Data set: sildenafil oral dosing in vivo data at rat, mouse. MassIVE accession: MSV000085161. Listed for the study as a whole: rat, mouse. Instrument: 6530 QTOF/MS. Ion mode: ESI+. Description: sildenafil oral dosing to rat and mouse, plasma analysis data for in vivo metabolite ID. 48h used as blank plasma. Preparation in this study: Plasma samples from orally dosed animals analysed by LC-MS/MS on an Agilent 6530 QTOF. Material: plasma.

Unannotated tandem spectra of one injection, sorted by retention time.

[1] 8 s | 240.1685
Product m/z	100.9329	101.9521	102.0349	102.0619	110.0932	111.0936	112.9676	113.9606	114.9568	114.9782	116.9146	116.9976	122.9411	123.0452	123.0785	123.8889	130.0555	134.8913	139.0906	153.0976	155.0655	155.1153
relative abundance	740	594	851	346	999	733	758	424	740	461	335	407	601	484	469	447	324	433	540	359	416	699

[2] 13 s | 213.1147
Product m/z	104.9567	105.0644	105.9506	109.1009	109.9679	110.0133	114.0261	114.0473	114.9417	116.0430	120.9461	121.9509	127.0556	131.0439	131.9269	131.9556	134.1212	137.9958	151.0161	152.0647	183.8409	186.0641
relative abundance	281	293	321	393	619	226	365	225	282	408	224	537	999	363	630	401	229	440	313	529	481	584

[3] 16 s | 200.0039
Product m/z	100.9318	100.9828	101.0312	101.0538	103.0258	103.0510	109.9699	112.9625	114.0423	115.0557	116.1061	116.9713	117.0574	120.0492	120.9634	121.0859	123.9010	128.0573	144.0835	148.9021	156.0771	165.9388
relative abundance	999	160	170	100	351	176	363	97	105	154	175	90	125	126	84	258	160	212	191	97	314	89

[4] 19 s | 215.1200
Product m/z	100.9389	109.0601	109.0980	109.1327	112.9661	112.9902	115.9407	116.9733	118.9165	119.0778	120.9498	122.9393	125.9784	128.8738	132.9175	132.9474	133.9235	142.0616	143.9143	157.0714	179.9208	197.0692
relative abundance	564	514	999	372	415	739	545	995	365	310	555	873	337	593	461	349	784	650	470	692	287	588

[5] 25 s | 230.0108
Product m/z	100.9319	101.9417	103.0061	104.9925	105.0704	111.0764	112.9645	113.9728	114.0608	114.9544	121.0946	122.9423	124.0573	131.9285	134.8873	137.0179	138.9589	145.1359	152.9028	158.0946	158.9500	170.1006
relative abundance	999	109	245	88	143	170	99	84	281	153	187	163	100	255	171	98	161	116	104	109	98	273

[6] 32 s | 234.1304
Product m/z	100.9533	102.9964	107.0689	116.9937	119.0795	121.0591	121.0843	122.9400	128.0661	130.9936	133.8909	134.0974	134.8941	136.8938	144.0769	148.9144	151.1080	152.9028	159.0991	162.9102	203.8549	210.0704
relative abundance	120	140	197	309	137	309	131	146	104	103	178	101	999	132	177	145	117	155	117	111	104	101

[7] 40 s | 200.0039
Product m/z	100.9235	102.1152	103.0105	103.0359	105.0735	105.9607	107.0787	108.9659	109.9644	111.9174	112.9966	113.9646	115.9607	116.0542	116.9895	117.0687	124.0750	128.0612	129.0670	164.9608	179.7858	186.0977
relative abundance	346	204	877	256	203	317	400	357	444	198	241	531	664	791	666	346	281	999	338	184	316	293

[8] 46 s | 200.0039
Product m/z	100.9287	100.9902	101.0453	101.9411	105.9637	105.9924	107.9619	108.0838	109.9706	113.9599	114.9834	116.0562	123.0779	130.8953	131.0245	140.9427	161.0271	171.0913	173.0987	174.1417	180.8504
relative abundance	999	118	245	170	203	106	150	146	167	308	145	200	767	122	110	99	140	320	287	108	116

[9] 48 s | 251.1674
Product m/z	100.9272	102.9858	116.9962	118.0815	118.9739	119.0346	122.9876	126.9384	130.9402	130.9986	134.8382	140.9597	141.0132	144.9964	146.9144	148.9030	151.0504	152.9017	164.0676	188.1328	190.8255	193.1270
relative abundance	369	736	999	393	411	794	890	373	385	403	365	442	449	469	608	545	481	479	360	405	364	654

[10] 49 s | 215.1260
Product m/z	100.9284	102.9315	106.9488	108.9957	109.1058	109.1318	110.9629	114.0370	114.9427	115.0424	120.9523	122.9434	122.9691	123.0773	133.9323	140.9129	144.8968	146.0866	158.1634	160.1028	169.0510	180.9942
relative abundance	583	227	215	159	455	311	169	364	274	315	376	500	849	240	999	291	233	337	259	361	223	248

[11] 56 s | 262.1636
Product m/z	100.9290	100.9785	101.9574	102.9856	105.0711	108.0825	109.0615	111.0505	116.9997	117.0639	120.9594	121.0308	123.0808	128.0595	132.8967	132.9479	134.0689	134.1099	136.0715	184.1114	208.0624	256.0699
relative abundance	999	248	259	207	242	226	787	254	506	465	270	320	918	220	270	599	730	235	219	306	476	332

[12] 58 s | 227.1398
Product m/z	100.1039	100.9592	101.9659	101.9857	105.0727	105.0993	105.9591	107.0505	109.0629	111.0963	114.9426	115.0531	116.0577	118.0266	119.0446	121.9245	126.0458	134.8874	134.9841	136.1107	188.1097	189.0225
relative abundance	164	999	232	136	290	149	235	185	245	173	136	118	136	179	115	234	167	326	203	172	291	167

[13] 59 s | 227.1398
Product m/z	100.9297	100.9571	100.9837	102.9443	104.9288	105.0655	105.9160	107.0819	109.0617	114.9454	117.9413	119.0502	120.9614	121.0036	122.9441	123.0743	125.0679	127.0525	128.0630	131.9080	134.8874	170.1050
relative abundance	444	441	275	130	216	232	142	999	765	184	223	153	355	263	366	201	196	137	171	228	389	458

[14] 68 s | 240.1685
Product m/z	100.9334	105.0682	106.0622	106.9458	109.0620	109.0993	110.0980	113.9629	117.9137	120.9427	123.0887	124.0875	125.0828	126.9373	130.0331	133.1041	134.8943	140.1649	141.9125	151.0485	155.1152	156.1330
relative abundance	999	812	201	225	344	222	414	385	178	204	180	264	205	506	477	528	205	228	285	332	615	208

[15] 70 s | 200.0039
Product m/z	100.9280	100.9457	105.0733	109.9677	110.9675	111.0435	112.0425	113.9578	116.9810	120.9856	121.0947	122.9349	123.0773	124.1002	124.8945	127.0530	128.0625	128.9067	129.0417	140.9409	142.9014	146.8906
relative abundance	759	396	273	287	269	477	323	469	308	230	487	719	221	175	357	243	999	951	207	398	344	321

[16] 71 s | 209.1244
Product m/z	100.9128	102.9922	103.0482	104.0544	105.0643	106.9703	107.0822	108.0817	109.0667	109.0951	116.0564	116.0862	118.0615	120.0748	120.1032	121.0782	133.0498	136.0727	140.9179	140.9650	151.0576	152.0624
relative abundance	391	372	644	392	561	273	750	261	578	322	649	226	366	230	226	807	999	238	696	239	340	244

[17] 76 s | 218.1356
Product m/z	100.9342	102.9955	107.0506	108.0510	109.0972	115.0057	117.0702	118.9867	119.0566	119.0838	123.0835	128.8634	129.0609	130.8977	131.9285	135.8738	136.0742	136.9704	138.9146	159.1023	162.0947	203.0752
relative abundance	459	447	577	280	354	210	339	339	243	539	999	274	211	639	376	305	697	344	281	568	230	525

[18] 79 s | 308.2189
Product m/z	101.1018	102.0964	104.9604	110.0661	110.0985	111.0429	112.1139	114.0898	116.0756	116.9675	118.9108	120.0815	123.0747	125.1163	130.0104	130.1076	139.0748	157.1049	163.9966	172.9327	180.1343	188.8993
relative abundance	113	97	91	256	261	86	999	659	91	164	205	95	114	77	117	75	115	113	82	186	71	82

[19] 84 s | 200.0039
Product m/z	100.9286	100.9557	102.0399	102.0586	102.0902	102.8936	102.9373	103.0525	109.0797	110.0654	112.1124	112.9708	113.9603	114.9610	115.9821	118.9456	119.0361	120.0402	125.9762	134.8855	136.0620	158.0845
relative abundance	184	116	87	65	59	65	74	57	56	71	999	84	140	124	94	81	175	63	64	74	174	109

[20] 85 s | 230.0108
Product m/z	100.9327	100.9906	101.0139	101.9418	102.0011	102.9555	104.9554	104.9788	109.0630	112.1117	114.0808	114.9464	114.9937	118.0276	120.9684	121.0861	129.0017	131.9320	180.9559	187.1168	191.0280	214.8183
relative abundance	999	87	57	45	42	165	131	55	98	42	53	76	78	72	69	44	56	80	42	42	51	58

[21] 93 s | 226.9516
Product m/z	101.9598	110.0715	110.1380	111.0712	111.1095	111.9698	112.0504	112.0856	123.9365	129.1077	137.0589	139.1340	145.8170	166.8845	193.8182	197.8407	209.0737	221.1612
relative abundance	201	999	110	226	82	88	98	87	138	96	177	86	65	62	66	67	68	62

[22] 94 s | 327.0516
Product m/z	164.9230	173.0232	186.9099	191.0339	191.0746	191.1992	192.0771
relative abundance	91	51	126	105	999	43	60

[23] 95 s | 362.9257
Product m/z	100.9194	104.1001	118.9713	119.9981	132.9839	141.9776	159.0419	164.9230	164.9845	165.0316	166.9110	169.9824	170.0149	170.9914	173.0305	177.0558	180.9001	186.9128	189.9208	191.0776	202.8837	246.7288
relative abundance	81	60	75	54	44	51	60	999	128	43	123	142	48	126	51	184	165	254	46	121	51	52

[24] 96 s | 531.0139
Product m/z	119.9995	134.0197	140.0684	150.0123	159.0553	164.0300	164.9220	169.9840	176.0361	177.0629	180.9020	186.9078	191.0757	200.0354	214.0025	219.0808	220.0732	222.8826	244.8685	246.8675	302.8351	328.8485
relative abundance	166	156	140	217	125	354	999	108	136	96	191	324	995	92	111	387	183	269	673	177	95	83

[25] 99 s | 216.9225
Product m/z	104.1110	114.9000	129.8426	141.1275	149.9707	174.1394	179.7929	206.8602
relative abundance	999	197	224	292	168	164	246	372

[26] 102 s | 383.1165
Product m/z	105.0011	112.9573	120.0044	120.0341	134.0269	136.0460	138.9075	140.0666	140.1003	140.9123	150.0136	156.0394	158.0397	158.1065	164.9344	180.0972	191.0308	203.0520	204.0554	214.0830	239.9890	358.6624
relative abundance	86	95	120	59	82	334	89	204	53	57	289	61	70	66	64	140	63	999	75	60	86	68

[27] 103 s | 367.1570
Product m/z	134.0249	134.0721	140.0673	140.1719	141.0688	143.1219	158.9582	159.9894	164.9349	169.0733	173.0317	186.9019	191.0406	191.0765	194.0239
relative abundance	125	43	999	41	33	33	40	34	101	34	37	38	323	188	86

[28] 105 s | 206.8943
Product m/z	102.9552	108.0519	109.0790	110.9982	118.0573	118.0954	120.0627	121.0723	126.8978	134.0626	135.0889	135.1165	136.1030	137.0896	146.0767	148.0701	161.1003	162.1094	178.9029
relative abundance	50	163	76	58	153	125	246	52	123	117	999	343	113	53	67	73	524	182	60

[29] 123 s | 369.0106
Product m/z	107.1015	114.0683	116.9077	118.0704	123.0779	127.9878	130.0510	132.0729	134.0272	137.0241	140.0634	144.0295	144.1000	155.9736	158.0870	159.1420	161.0208	163.9678	164.9203	164.9910	169.9794	170.0578
relative abundance	63	110	76	80	110	76	94	74	78	90	155	94	84	70	71	62	110	62	999	69	92	62

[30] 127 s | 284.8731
Product m/z	100.9898	106.9702	109.0754	112.0531	112.0801	113.0202	113.9631	118.0818	123.0052	124.0778	124.9681	138.0677	144.0698	144.1373	149.0607	155.0486	158.1132	164.9277	167.1213	196.0506	220.0493	255.0848
relative abundance	812	481	383	241	193	483	339	499	382	189	195	234	241	185	263	237	479	999	159	175	383	199

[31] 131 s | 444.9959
Product m/z	118.0657	123.0566	132.0833	133.0837	142.9378	144.0764	146.0593	147.0678	159.0883	160.0962	164.9183	170.0618	170.0975	180.8969	184.1517	185.0238	188.0700	189.0724	210.0499	227.0809	249.0603	253.1192
relative abundance	187	42	66	49	174	296	999	83	77	87	155	108	48	51	42	54	591	66	50	42	64	42

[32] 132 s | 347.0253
Product m/z	109.0987	109.9527	118.0860	119.0877	119.9997	120.0359	129.0631	130.0637	144.0697	146.0557	146.0891	153.9702	156.0101	164.9188	166.9080	169.0679	174.9268	177.9357	180.8602	184.0847	184.9777	241.0963
relative abundance	247	204	444	277	196	289	219	333	311	999	284	246	289	229	199	180	220	204	244	234	363	225

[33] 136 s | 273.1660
Product m/z	100.9268	102.0311	105.0698	106.0668	109.0634	109.0837	111.0799	111.9694	113.9641	114.0064	117.0587	120.9974	126.0442	138.9512	146.0588	148.9043	152.9051	158.1131	177.9151	190.0647	215.0782	228.0516
relative abundance	242	289	812	451	390	188	228	496	999	194	218	237	380	331	443	355	185	491	334	228	206	205

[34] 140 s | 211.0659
Product m/z	107.0784	108.0462	109.0690	110.0760	118.0610	118.9152	118.9401	120.0797	121.0838	121.1205	130.9280	131.9303	134.8910	135.0797	135.1067	135.9919	139.0665	140.0459	142.0575	164.9514	172.1133	181.0629
relative abundance	830	309	760	289	361	264	238	484	813	362	240	999	914	422	432	349	643	241	305	443	454	675

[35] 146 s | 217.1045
Product m/z	100.9359	103.0411	106.0570	108.0784	113.9433	116.9764	119.0840	123.0830	125.0566	126.1009	127.0010	127.0301	128.0499	129.8616	134.0911	140.9501	144.0458	152.0504	156.0820	158.0971	160.1160	172.0651
relative abundance	201	311	177	268	150	258	176	151	189	273	206	214	999	168	168	314	292	185	338	246	165	210

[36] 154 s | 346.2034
Product m/z	105.0708	108.0422	114.0654	119.0475	119.0838	120.0707	122.9525	123.0618	127.0001	132.0965	133.0949	134.9381	141.1056	158.0895	164.0706	164.8719	170.0517	172.8544	181.0115	181.0786	208.8441	223.0907
relative abundance	600	552	376	780	677	999	431	710	688	452	860	459	845	741	360	482	476	673	531	469	756	514

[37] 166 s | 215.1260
Product m/z	104.0561	104.0863	109.0975	110.9708	113.9769	115.0521	116.9983	117.0355	117.0745	119.0794	122.9534	125.0305	128.0594	131.0609	142.0255	142.1656	143.0551	144.0735	145.0871	148.0504	152.0550	172.0574
relative abundance	626	189	689	284	362	338	238	452	214	227	692	448	198	187	999	190	172	175	177	202	227	257

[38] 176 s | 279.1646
Product m/z	103.0553	103.1087	103.9205	113.0089	114.9521	118.0643	120.0815	120.1497	120.9562	121.0865	122.0758	124.0411	136.9195	136.9717	139.9669	177.9228	180.1089
relative abundance	203	34	40	48	52	31	999	65	41	117	56	51	51	72	34	31	47

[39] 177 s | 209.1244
Product m/z	103.0576	104.0409	105.0354	105.0704	107.0800	108.0766	109.0482	109.0778	119.9771	120.0825	123.0625	124.0658	129.0630	130.0661	134.8846	148.9911	152.0656	155.0483	179.1160	179.1425	190.9814	197.1006
relative abundance	627	337	572	627	305	329	729	548	999	387	420	393	500	721	517	717	297	326	564	338	268	345

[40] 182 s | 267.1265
Product m/z	102.9648	103.0516	106.0573	106.0750	107.0434	109.0886	110.0694	112.0184	113.9587	116.9921	120.0328	124.0697	128.0595	129.0072	130.9197	131.0777	132.0377	134.8966	139.9703	146.0605	157.0686	180.0107
relative abundance	811	536	580	343	402	483	486	829	805	764	447	384	482	393	999	354	938	749	384	666	334	788

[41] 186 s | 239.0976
Product m/z	102.9742	109.0566	110.0973	115.0505	116.9913	117.0557	118.0606	118.0804	119.0488	121.0260	123.0970	124.0551	124.0997	128.0580	129.0674	133.0995	154.0209	155.1171	158.0819	162.0696	166.0221	181.0731
relative abundance	223	275	999	154	479	300	292	230	248	198	158	188	173	178	170	211	317	576	222	158	357	195

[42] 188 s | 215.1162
Product m/z	102.9940	103.0531	104.9927	105.0144	109.0969	111.0793	113.0948	117.0021	117.0830	118.9197	119.9622	120.0921	120.9500	121.0638	121.0933	122.9406	128.0118	128.0453	128.9979	133.9183	142.0582	144.0424
relative abundance	392	367	404	389	483	392	537	350	731	352	310	512	405	378	564	634	389	498	320	519	999	993

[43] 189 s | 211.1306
Product m/z	104.0630	105.0669	107.0197	107.0879	108.0515	108.9711	111.9652	114.9935	115.0519	119.0841	119.1216	122.0456	128.0723	131.0427	131.9245	131.9482	133.0426	134.8887	136.1539	142.0595	156.1146	160.0739
relative abundance	297	365	453	456	590	373	445	288	374	345	269	475	713	426	453	466	815	547	260	286	684	999

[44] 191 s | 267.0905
Product m/z	107.0546	108.0870	108.9915	110.9894	113.9658	115.0578	116.0482	116.9935	117.0570	118.9159	123.0741	133.0100	134.8959	134.9782	136.0676	145.0574	151.0535	153.0768	167.0679	171.0657	179.0969	194.0528
relative abundance	110	128	110	999	134	140	199	125	147	227	319	226	138	114	123	116	136	216	218	242	200	116

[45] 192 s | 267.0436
Product m/z	100.9726	102.9755	105.0265	105.0805	106.0637	107.0471	107.0784	109.9272	110.9883	111.9938	113.0641	113.9810	117.0088	119.0815	121.0947	123.0721	130.9843	136.0734	140.9443	150.1005	168.0608	173.9672
relative abundance	290	191	206	372	492	487	299	197	999	230	220	229	376	288	220	186	231	196	359	241	228	225

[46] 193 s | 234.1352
Product m/z	100.9259	100.9462	102.9343	103.0305	103.0563	107.0568	108.0903	111.0468	111.0877	113.9636	116.9781	119.0743	125.0878	131.0486	132.0468	134.8930	144.0827	145.0671	152.0556	153.0466	159.1050	191.0506
relative abundance	432	358	559	471	378	881	414	579	544	402	816	533	405	654	744	999	676	500	496	354	808	486

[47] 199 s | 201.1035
Product m/z	100.9453	105.0716	108.0595	112.1127	112.9610	113.9658	116.9730	117.0460	118.0617	120.0567	120.0953	121.9617	123.0931	123.8681	124.0317	128.0472	131.0607	131.0869	145.0811	147.1052	152.0060	160.1142
relative abundance	208	999	241	231	162	425	243	224	315	240	198	252	203	232	165	179	208	181	144	400	147	203

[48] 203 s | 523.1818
Product m/z	110.0608	120.0384	120.0933	146.0533	163.0851	168.0685	185.0792	213.0598	213.1913	214.0511	231.0685	238.1217	259.8611	273.0836	274.0860	291.1592	304.9957	339.8507	347.9595	359.2712	427.9873	463.2258
relative abundance	107	243	65	71	218	144	201	999	102	338	188	79	93	461	155	89	107	76	83	64	85	71

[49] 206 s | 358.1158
Product m/z	100.0734	115.0824	119.0877	126.1062	126.1341	127.0373	127.0920	132.0730	133.9744	157.0917	158.0308	160.0723	180.0660	197.1012	199.0525	208.1089	211.1192	212.1214	213.0973	221.9908	240.1128	256.1209
relative abundance	522	375	571	390	315	406	355	425	355	387	476	391	422	661	999	670	460	666	353	653	553	424

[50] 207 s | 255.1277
Product m/z	105.0269	107.0812	109.0467	111.0721	114.9534	116.0613	117.0628	119.0435	119.0839	122.9482	123.0753	131.0753	135.0722	136.0717	139.0711	143.0908	149.0985	152.0405	172.9496	180.9200	188.8420	198.8376
relative abundance	330	999	470	274	422	285	309	319	305	330	390	317	306	534	278	290	281	345	260	273	298	292

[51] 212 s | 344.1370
Product m/z	105.0683	109.1059	117.0210	120.0064	120.0401	129.0420	131.0037	132.0775	133.9758	146.0595	148.9843	151.0074	171.0490	173.0426	174.9543	183.0593	184.0044	185.8493	197.0485	197.8853	233.0756	286.1463
relative abundance	811	908	999	824	410	397	607	366	520	321	373	380	393	554	321	469	311	412	499	327	443	411

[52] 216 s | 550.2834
Product m/z	130.0459	143.1107	157.0946	157.1501	167.0197	173.1270	175.0224	181.1020	183.1084	185.0915	192.9445	198.1018	206.1215	208.9889	221.0943	247.9050	268.1260	270.1263	313.8511	334.7670	344.9998	380.0569
relative abundance	207	138	999	127	153	579	118	189	165	400	141	137	131	188	153	152	578	145	119	122	117	259

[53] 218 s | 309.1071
Product m/z	104.9929	113.9612	117.0155	117.9564	118.9683	119.0799	120.0416	122.9900	123.0855	131.0195	131.0479	136.0725	136.1006	136.9211	140.0030	150.9522	150.9951	152.0960	176.0478	176.1160	222.1528	288.7431
relative abundance	573	873	513	525	699	663	774	731	445	447	460	861	543	999	582	932	520	443	842	432	507	577

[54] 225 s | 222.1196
Product m/z	100.9332	102.0425	103.0532	105.0667	106.0727	107.0470	108.0858	118.0365	118.9347	119.0458	120.0507	121.0817	123.0596	133.0484	135.0418	135.0830	136.0423	139.0754	146.0934	151.0487	160.1067	178.0662
relative abundance	333	87	999	116	86	619	174	110	220	475	167	166	116	94	308	210	143	145	88	302	140	115

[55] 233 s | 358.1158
Product m/z	100.0481	107.0832	107.1169	108.0837	111.0796	119.0635	120.0778	121.0986	125.0979	126.0897	130.0853	137.0758	179.9974	180.8748	181.8713	184.1039	186.0897	187.9243	201.9045	203.0572	211.0500	236.9844
relative abundance	258	364	268	252	300	273	445	342	999	268	370	363	469	355	339	328	234	254	333	311	317	280

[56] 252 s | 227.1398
Product m/z	100.9344	105.0715	107.0818	109.0729	110.0630	111.0051	112.0477	113.0325	113.9592	114.0898	114.9669	119.0848	120.9718	120.9923	123.0759	132.8882	134.9029	134.9929	138.9575	139.0003	155.0240	174.8303
relative abundance	590	745	270	999	281	229	366	258	206	201	207	470	561	278	289	340	446	303	278	212	424	298

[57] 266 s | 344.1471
Product m/z	100.0771	102.1268	102.9774	107.9819	109.0611	112.1260	119.0818	120.9736	126.9714	137.0926	144.0952	159.1038	161.0103	164.8771	180.1020	183.1184	185.1278	196.8900	197.9626	209.1379	213.0676	230.0793
relative abundance	522	310	283	663	608	283	999	385	312	783	489	715	263	425	301	276	284	368	350	256	536	329

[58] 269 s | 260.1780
Product m/z	100.9306	100.9607	103.0211	103.0511	105.0683	109.0645	109.0998	111.0464	114.9517	117.0508	121.0572	121.0853	121.9941	122.0643	128.0576	132.9014	133.0419	137.0532	140.9137	146.9511	170.0153	192.9752
relative abundance	378	444	222	313	999	511	610	295	175	197	283	378	187	336	180	327	169	282	169	168	283	307

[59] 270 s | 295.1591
Product m/z	105.0650	111.0435	118.9168	120.9552	122.9495	123.1119	124.9688	126.9457	132.0521	136.9282	139.0730	144.0901	148.1045	150.9053	152.0555	152.8937	156.9710	159.1105	172.9507	178.8690	178.9182	187.0757
relative abundance	596	325	340	321	557	446	482	312	605	999	649	507	646	340	376	404	295	324	345	499	407	295

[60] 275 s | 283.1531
Product m/z	109.0247	111.0471	118.0767	119.0795	121.0948	128.0650	132.0762	133.0990	136.9270	136.9449	141.0495	145.0529	147.0341	149.9038	150.9313	154.9088	164.9339	171.0826	178.0636	182.0798	187.1094	195.0094
relative abundance	503	592	595	619	717	711	999	653	896	702	564	586	572	641	528	487	619	505	523	463	619	511

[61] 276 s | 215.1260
Product m/z	101.9232	101.9494	103.0490	105.0650	109.0663	109.0972	115.0135	116.9826	121.0642	122.9592	123.0742	128.0212	128.8930	129.0537	132.0564	133.9263	158.1007	160.0797	160.1215	168.0606	178.0480	178.1232
relative abundance	174	168	471	999	948	202	433	158	214	218	217	241	239	180	168	402	312	367	192	158	572	192

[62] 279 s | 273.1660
Product m/z	100.9245	104.9561	105.0684	107.0825	110.9882	111.0461	113.0143	113.9611	114.9496	114.9789	118.9346	120.9525	121.1005	128.9127	131.0840	133.1039	142.0748	143.0312	148.9114	151.1101	163.0645	172.9543
relative abundance	411	492	409	437	519	646	529	732	623	749	612	371	371	973	427	390	472	594	557	515	603	999

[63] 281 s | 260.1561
Product m/z	100.9288	106.0796	107.0830	109.0700	111.0687	112.9660	113.0603	114.9923	118.9340	121.0947	122.1022	123.0791	125.0154	125.9640	128.0359	128.9437	133.0977	136.9231	160.0650	170.0511	174.9495	215.0300
relative abundance	293	254	745	499	270	626	220	377	218	557	245	999	227	290	259	227	276	651	255	603	267	292
